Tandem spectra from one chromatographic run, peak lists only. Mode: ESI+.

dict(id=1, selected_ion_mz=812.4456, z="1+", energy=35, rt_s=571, Mz=[86.065,104.137,110.127,122.125,319.377,398.243], ab=[5,4,5,5,5,100])

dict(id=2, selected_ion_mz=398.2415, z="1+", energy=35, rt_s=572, Mz=[398.243], ab=[100])

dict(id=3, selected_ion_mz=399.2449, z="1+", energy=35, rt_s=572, Mz=[88.076,98.010,134.128,302.872,328.721,399.246], ab=[1,1,1,1,1,100])

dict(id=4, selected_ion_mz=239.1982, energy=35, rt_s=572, Mz=[57.070,81.974,95.947,119.086,123.044,137.060,165.055,189.826,214.158,239.199], ab=[15,7,7,7,14,13,16,8,6,100])

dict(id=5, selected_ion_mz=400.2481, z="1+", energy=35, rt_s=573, Mz=[60.910,194.829,235.133,353.419,400.249], ab=[11,14,11,12,100])

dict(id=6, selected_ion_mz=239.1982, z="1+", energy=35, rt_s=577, Mz=[55.054,71.086,81.070,92.980,109.102,221.119,239.199], ab=[6,8,7,7,8,7,100])

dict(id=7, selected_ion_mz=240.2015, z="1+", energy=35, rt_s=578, Mz=[59.018,60.051,88.069,101.992,123.001,150.090,240.202], ab=[39,41,58,44,41,38,100])

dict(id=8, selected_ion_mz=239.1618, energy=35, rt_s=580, Mz=[109.102,123.081,135.002,138.147,142.035,179.107,239.163], ab=[17,16,15,15,16,24,100])

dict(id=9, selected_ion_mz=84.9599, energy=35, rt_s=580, Mz=[50.907,51.494,54.032,61.338,62.761,69.816,70.816,72.378,79.672], ab=[94,93,90,91,94,98,87,96,100])

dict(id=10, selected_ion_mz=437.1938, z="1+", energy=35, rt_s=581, Mz=[303.121,437.195], ab=[1,100])

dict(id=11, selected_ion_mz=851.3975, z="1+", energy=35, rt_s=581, Mz=[437.195], ab=[100])

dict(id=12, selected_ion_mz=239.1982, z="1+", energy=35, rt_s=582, Mz=[81.070,93.070,95.086,119.086,169.126,176.910,193.159,239.199], ab=[8,10,6,10,7,6,16,100])

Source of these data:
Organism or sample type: Vibrio cholerae
Acquired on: Thermo Fusion Orbitrap
Material: bacterial cells
Method: rp pos
Strain: N16961 background
Run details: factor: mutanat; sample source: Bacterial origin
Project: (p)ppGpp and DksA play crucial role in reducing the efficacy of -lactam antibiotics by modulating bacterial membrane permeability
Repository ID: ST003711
